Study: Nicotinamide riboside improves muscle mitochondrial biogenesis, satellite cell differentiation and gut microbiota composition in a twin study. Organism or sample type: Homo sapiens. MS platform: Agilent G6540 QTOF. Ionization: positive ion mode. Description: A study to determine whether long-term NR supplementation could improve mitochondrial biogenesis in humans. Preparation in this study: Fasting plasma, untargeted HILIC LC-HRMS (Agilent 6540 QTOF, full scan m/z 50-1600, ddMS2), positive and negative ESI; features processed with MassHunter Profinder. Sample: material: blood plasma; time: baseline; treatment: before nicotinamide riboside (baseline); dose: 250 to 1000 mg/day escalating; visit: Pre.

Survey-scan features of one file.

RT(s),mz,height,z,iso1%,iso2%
6,252.205,4.0e2,-,-,-
6,74.096,3.9e2,-,-,-
7,193.145,6.7e2,-,-,-
7,152.116,5.2e2,-,-,-
7,125.070,4.9e2,-,-,-
7,182.136,4.7e2,-,-,-
8,272.235,7.5e2,-,-,-
8,306.280,4.1e2,-,-,-
9,256.175,5.2e2,-,-,-
9,216.194,4.7e2,-,-,-
9,197.129,4.0e2,-,-,-
9,199.132,9.3e2,-,-,-
9,224.131,5.4e2,-,-,-
9,421.353,4.8e2,-,-,-
9,167.118,4.5e2,-,-,-
9,398.375,3.8e2,-,-,-
10,139.051,8.5e2,-,-,-
10,325.204,5.4e2,-,-,-
10,144.137,4.0e2,-,-,-
10,174.127,4.1e2,-,-,-
12,168.123,9.3e2,-,-,-
12,428.384,7.2e2,-,-,-
12,156.113,6.2e2,-,-,-
12,300.204,5.6e2,-,-,-
12,364.142,5.5e2,-,-,-
12,295.228,4.9e2,-,-,-
12,586.453,4.3e2,-,-,-
12,311.186,4.2e2,-,-,-
12,107.069,4.1e2,-,-,-
13,172.098,7.3e2,-,-,-
13,334.305,7.3e2,-,-,-
13,309.296,7.1e2,-,-,-
13,142.123,5.1e2,-,-,-
13,410.350,4.7e2,-,-,-
13,352.326,6.9e2,-,-,-
13,251.186,6.6e2,-,-,-
13,153.102,5.1e2,-,-,-
14,243.210,4.9e2,-,-,-
15,245.194,5.7e2,-,-,-
15,408.331,5.6e2,-,-,-
15,335.311,4.1e2,-,-,-
15,74.096,3.9e2,-,-,-
15,351.330,8.6e2,-,-,-
15,243.207,7.1e2,-,-,-
15,440.377,5.7e2,-,-,-
16,166.122,5.0e2,-,-,-
16,372.349,4.6e2,-,-,-
17,300.202,7.1e2,-,-,-
17,223.989,5.0e2,-,-,-
17,131.079,4.7e2,-,-,-
17,167.156,4.5e2,-,-,-
17,287.242,4.3e2,-,-,-
18,454.370,5.3e2,-,-,-
18,169.132,4.2e2,-,-,-
18,378.327,7.9e2,-,-,-
18,213.142,7.2e2,-,-,-
18,174.127,7.1e2,-,-,-
18,218.078,6.8e2,-,-,-
18,234.097,5.7e2,-,-,-
18,410.344,4.8e2,-,-,-
18,288.252,4.4e2,-,-,-
19,153.139,7.0e2,-,-,-
19,659.512,6.3e2,-,-,-
19,183.149,5.5e2,-,-,-
19,167.117,5.1e2,-,-,-
19,272.232,4.7e2,-,-,-
19,305.268,4.3e2,-,-,-
19,272.256,3.9e2,-,-,-
20,346.133,5.3e2,-,-,-
20,128.070,4.8e2,-,-,-
20,116.107,3.8e2,-,-,-
20,313.328,6.6e2,-,-,-
20,214.184,5.0e2,-,-,-
21,498.396,3.9e2,-,-,-
21,200.165,7.2e2,-,-,-
21,185.129,6.1e2,-,-,-
21,325.199,6.1e2,-,-,-
21,366.315,3.9e2,-,-,-
22,156.113,4.7e2,-,-,-
22,182.985,4.3e2,-,-,-
22,138.101,4.1e2,-,-,-
22,392.347,3.9e2,-,-,-
22,163.131,3.8e2,-,-,-
23,239.149,1.0e3,-,-,-
23,541.452,7.8e2,-,-,-
23,193.143,7.5e2,-,-,-
23,280.239,5.0e2,-,-,-
23,211.169,4.3e2,-,-,-
23,372.273,6.1e2,-,-,-
23,251.156,5.2e2,-,-,-
24,285.298,1.1e3,-,-,-
24,239.084,7.0e2,-,-,-
25,968.767,2.3e3,-,-,-
25,893.742,2.0e3,-,-,-
26,898.783,2.3e3,-,-,-
26,501.395,2.0e3,-,-,-
26,844.737,1.8e3,-,-,-
26,529.427,1.7e3,-,-,-
26,385.348,1.9e3,-,-,-
26,672.526,9.4e2,-,-,-
27,175.148,2.3e3,-,-,-
27,730.382,1.6e3,-,-,-
27,453.398,1.5e3,-,-,-
27,210.159,1.2e3,-,-,-
27,363.310,2.5e3,-,-,-
27,620.343,2.5e3,-,-,-
27,555.441,1.9e3,-,-,-
27,427.285,1.8e3,-,-,-
27,607.255,1.7e3,-,-,-
27,497.423,1.7e3,-,-,-
27,615.470,1.6e3,-,-,-
27,600.319,1.5e3,-,-,-
27,696.350,1.2e3,-,-,-
27,652.356,1.1e3,-,-,-
27,378.322,1.1e3,-,-,-
28,637.514,1.9e3,-,-,-
28,463.340,1.9e3,-,-,-
28,491.373,1.6e3,-,-,-
28,409.371,1.5e3,-,-,-
28,443.351,1.4e3,-,-,-
29,325.205,2.0e3,-,-,-
29,473.361,1.6e3,-,-,-
29,459.347,1.4e3,-,-,-
29,143.115,1.4e3,-,-,-
29,628.498,1.3e3,-,-,-
29,489.357,1.1e3,-,-,-
29,255.159,8.7e2,-,-,-
29,752.375,2.3e3,-,-,-
29,117.091,2.2e3,-,-,-
29,644.496,2.2e3,-,-,-
29,639.324,2.0e3,-,-,-
29,59.049,1.9e3,-,-,-
29,311.222,1.7e3,-,-,-
29,688.519,1.3e3,-,-,-
30,243.133,1.0e3,-,-,-
31,251.149,2.3e3,-,-,-
31,268.173,2.2e3,-,-,-
31,708.346,1.9e3,-,-,-
31,591.318,1.8e3,-,-,-
31,810.413,1.7e3,-,-,-
31,567.266,1.6e3,-,-,-
31,638.338,1.4e3,-,-,-
31,710.361,1.3e3,-,-,-
31,566.287,1.2e3,-,-,-
31,882.434,1.9e3,1,51,-
31,391.284,1.8e3,-,-,-
31,754.384,1.8e3,-,-,-
31,768.400,1.7e3,-,-,-
31,276.196,1.5e3,-,-,-
31,473.327,1.5e3,-,-,-
31,389.269,1.5e3,-,-,-
31,940.473,1.5e3,-,-,-
31,142.123,1.5e3,-,-,-
31,838.409,1.3e3,1,54,-
31,453.393,1.3e3,-,-,-
31,148.112,1.2e3,-,-,-
31,1012.497,1.2e3,1,77,-
31,1056.524,1.2e3,-,-,-
31,766.385,1.2e3,-,-,-
31,373.274,1.1e3,-,-,-
31,753.377,9.6e2,-,-,-
32,366.072,2.4e3,-,-,-
32,454.374,2.0e3,-,-,-
32,884.445,2.0e3,-,-,-
32,666.334,1.9e3,-,-,-
32,898.462,1.8e3,1,57,-
32,530.283,1.7e3,-,-,-
32,968.474,1.2e3,1,78,-
32,1070.536,1.2e3,-,-,-
32,319.285,7.6e2,-,-,-
32,926.460,2.1e3,1,40,40
32,796.397,2.1e3,1,67,-
32,559.274,1.2e3,-,-,-
32,896.448,1.2e3,-,-,-
32,205.097,1.1e3,-,-,-
32,1200.598,1.1e3,-,-,-
32,461.291,1.0e3,-,-,-
32,1142.559,1.0e3,1,80,-
32,826.413,9.8e2,-,-,-
32,1098.537,9.4e2,-,-,-
32,429.301,8.8e2,-,-,-
32,841.425,8.8e2,-,-,-
32,863.431,7.9e2,-,-,-
33,1028.525,2.1e3,1,46,-
33,257.223,2.0e3,-,-,-
33,364.202,1.6e3,-,-,-
33,1014.510,1.5e3,1,50,-
33,970.482,1.4e3,-,-,-
33,178.087,1.4e3,-,-,-
33,59.060,1.3e3,-,-,-
33,571.460,1.1e3,-,-,-
33,1026.508,1.1e3,-,-,-
33,1330.663,1.0e3,-,-,-
33,710.207,7.6e2,-,-,-
33,912.454,6.6e2,-,-,-
33,724.371,6.3e2,-,-,-
33,1316.647,6.1e2,-,-,-
33,942.462,5.5e2,-,-,-
34,446.029,2.2e3,-,-,-
34,212.146,2.1e3,-,-,-
34,239.081,1.9e3,-,-,-
34,607.295,1.5e3,-,-,-
34,1100.549,1.4e3,-,-,-
34,1158.585,1.4e3,1,48,-
34,162.127,1.2e3,-,-,-
34,1144.571,1.2e3,-,-,-
34,239.150,1.1e3,-,-,-
34,337.142,1.0e3,-,-,-
34,1186.584,9.6e2,-,-,-
34,416.287,9.4e2,-,-,-
34,955.477,8.9e2,1,80,-
34,1156.574,8.9e2,-,-,-
34,216.160,6.3e2,-,-,-
34,1272.625,5.5e2,-,-,-
34,146.063,1.9e3,-,-,-
34,199.132,1.4e3,-,-,-
34,986.512,1.2e3,-,-,-
34,372.347,1.1e3,-,-,-
34,1288.649,1.1e3,1,61,-
34,170.122,9.1e2,-,-,-
34,322.284,8.3e2,-,-,-
34,984.494,7.1e2,-,-,-
34,346.131,4.8e2,-,-,-
35,702.535,9.1e2,-,-,-
35,356.194,7.9e2,-,-,-
35,1274.636,6.8e2,-,-,-
35,1020.514,4.6e2,-,-,-
35,97.065,1.6e3,-,-,-
35,351.330,8.3e2,-,-,-
35,1116.576,7.0e2,-,-,-
35,1102.557,4.7e2,-,-,-
36,158.118,2.2e3,-,-,-
36,139.123,1.5e3,-,-,-
36,537.536,1.3e3,-,-,-
36,451.426,9.4e2,-,-,-
36,365.342,9.3e2,-,-,-
36,279.159,7.2e2,-,-,-
36,155.117,7.0e2,-,-,-
36,1085.538,6.0e2,-,-,-
36,546.455,4.8e2,-,-,-
37,140.107,2.1e3,-,-,-
37,182.190,1.8e3,-,-,-
37,143.117,1.0e3,-,-,-
37,203.065,9.2e2,-,-,-
37,129.102,8.7e2,-,-,-
37,133.076,6.9e2,-,-,-
37,358.093,5.9e2,-,-,-
37,1216.601,5.0e2,-,-,-
37,372.222,1.6e3,-,-,-
37,212.143,1.5e3,-,-,-
37,658.509,1.3e3,1,35,-
37,154.086,1.2e3,-,-,-
37,356.075,9.0e2,-,-,-
37,182.154,7.5e2,-,-,-
37,436.219,7.4e2,-,-,-
37,647.233,7.4e2,-,-,-
37,708.499,6.8e2,-,-,-
37,331.128,5.8e2,-,-,-
37,1000.499,5.5e2,-,-,-
37,434.205,5.4e2,-,-,-
37,826.407,4.6e2,-,-,-
37,746.559,4.1e2,-,-,-
38,200.165,1.6e3,-,-,-
38,105.954,1.3e3,-,-,-
38,665.464,1.2e3,-,-,-
38,282.280,1.1e3,-,-,-
38,707.492,9.2e2,-,-,-
38,905.455,5.7e2,-,-,-
38,169.097,2.2e3,-,-,-
38,900.682,2.1e3,1,66,-
38,192.138,2.1e3,-,-,-
38,122.053,8.9e2,-,-,-
38,145.985,8.8e2,-,-,-
38,971.490,8.5e2,-,-,-
38,242.222,8.2e2,-,-,-
38,195.186,8.1e2,-,-,-
38,1064.541,6.0e2,2,86,-
38,213.196,5.9e2,-,-,-
38,256.173,5.9e2,-,-,-
38,123.115,4.1e2,-,-,-
39,902.699,2.3e3,-,-,-
39,384.347,1.6e3,-,-,-
39,178.159,1.2e3,-,-,-
39,226.216,1.1e3,-,-,-
39,172.133,1.1e3,-,-,-
40,884.615,2.2e3,-,-,-
40,852.678,2.0e3,-,-,-
41,802.539,2.3e3,-,-,-
42,1558.158,2.4e3,-,-,-
42,716.558,1.6e3,1,50,-
42,166.063,1.2e3,-,-,-
42,425.347,2.2e3,-,-,-
42,496.340,1.1e3,-,-,-
43,178.090,2.3e3,-,-,-
43,432.280,2.1e3,-,-,-
43,388.254,2.0e3,-,-,-
43,422.326,1.9e3,-,-,-
43,476.306,1.5e3,-,-,-
43,386.327,9.0e2,-,-,-
43,133.086,3.9e2,-,-,-
43,693.527,1.4e3,-,-,-
43,1557.127,1.1e3,-,-,-
43,143.118,1.1e3,-,-,-
43,89.060,1.1e3,-,-,-
43,850.598,9.5e2,-,-,-
43,140.107,5.5e2,-,-,-
44,824.579,2.1e3,1,67,-
44,826.593,2.0e3,1,46,-
44,583.255,1.6e3,-,-,-
44,226.158,7.5e2,-,-,-
44,186.079,4.4e2,-,-,-
45,213.099,2.4e3,-,-,-
45,172.134,2.4e3,-,-,-
45,390.265,2.3e3,-,-,-
45,802.592,2.3e3,1,63,-
45,1482.087,1.7e3,1,85,60
45,727.546,1.5e3,-,-,-
45,395.356,1.4e3,-,-,-
45,1573.102,1.0e3,1,115,-
45,1481.079,1.0e3,-,-,-
45,300.200,9.2e2,-,-,-
45,1555.139,8.7e2,-,-,-
45,182.080,7.7e2,-,-,-
45,818.510,7.2e2,-,-,-
45,182.155,6.5e2,-,-,-
45,840.623,5.9e2,-,-,-
45,1550.122,2.4e3,1,79,-
45,139.124,1.6e3,-,-,-
45,1527.122,1.2e3,-,-,-
45,239.149,1.0e3,-,-,-
45,623.502,8.5e2,-,-,-
46,496.420,2.2e3,-,-,-
46,123.116,1.7e3,-,-,-
46,852.610,1.4e3,-,-,-
46,1498.082,1.3e3,1,55,-
46,700.526,1.2e3,1,48,65
46,710.201,7.0e2,-,-,-
46,170.154,6.4e2,-,-,-
46,150.128,9.5e2,-,-,-
46,1496.068,8.1e2,1,73,-
46,844.523,7.6e2,-,-,-
46,175.097,6.1e2,-,-,-
47,125.107,2.4e3,-,-,-
47,100.076,2.2e3,-,-,-
47,820.522,1.0e3,-,-,-
47,243.288,9.0e2,-,-,-
47,316.322,7.3e2,-,-,-
47,440.382,6.4e2,-,-,-
47,557.443,6.2e2,-,-,-
47,601.474,4.9e2,-,-,-
48,663.454,2.4e3,-,-,-
48,139.050,2.1e3,-,-,-
48,276.197,1.1e3,-,-,-
48,333.299,9.7e2,-,-,-
48,378.326,8.3e2,-,-,-
48,541.451,7.8e2,-,-,-
48,441.788,7.6e2,-,-,-
48,680.346,7.4e2,-,-,-
48,714.510,7.2e2,-,-,-
48,364.250,8.5e2,-,-,-
48,351.329,7.3e2,-,-,-
48,454.372,6.1e2,-,-,-
48,650.440,5.9e2,-,-,-
48,156.103,5.8e2,-,-,-
48,213.196,5.4e2,-,-,-
49,266.223,9.2e2,-,-,-
49,332.261,9.1e2,-,-,-
49,726.537,7.6e2,-,-,-
49,125.090,7.0e2,-,-,-
49,282.280,6.7e2,-,-,-
49,245.192,4.6e2,-,-,-
50,384.347,1.3e3,1,38,-
50,336.318,1.3e3,-,-,-
50,381.341,9.2e2,-,-,-
50,199.128,8.1e2,-,-,-
50,363.310,7.7e2,-,-,-
50,710.207,7.3e2,-,-,-
50,584.260,7.3e2,-,-,-
50,58.065,6.8e2,-,-,-
50,213.145,6.1e2,-,-,-
50,225.063,4.8e2,-,-,-
51,364.341,1.8e3,-,-,-
51,682.364,1.5e3,-,-,-
51,532.439,1.4e3,1,47,-
51,515.412,1.3e3,1,41,-
51,128.071,9.4e2,-,-,-
51,633.255,8.0e2,-,-,-
51,145.985,7.9e2,-,-,-
51,798.599,7.8e2,-,-,-
51,322.287,7.7e2,-,-,-
51,469.394,7.3e2,-,-,-
51,257.175,6.8e2,-,-,-
51,354.230,5.5e2,-,-,-
51,786.504,5.5e2,-,-,-
51,209.165,4.3e2,-,-,-
51,453.349,3.8e2,-,-,-
51,172.133,2.2e3,-,-,-
51,212.144,1.7e3,-,-,-
51,285.298,1.0e3,-,-,-
51,200.165,7.9e2,-,-,-
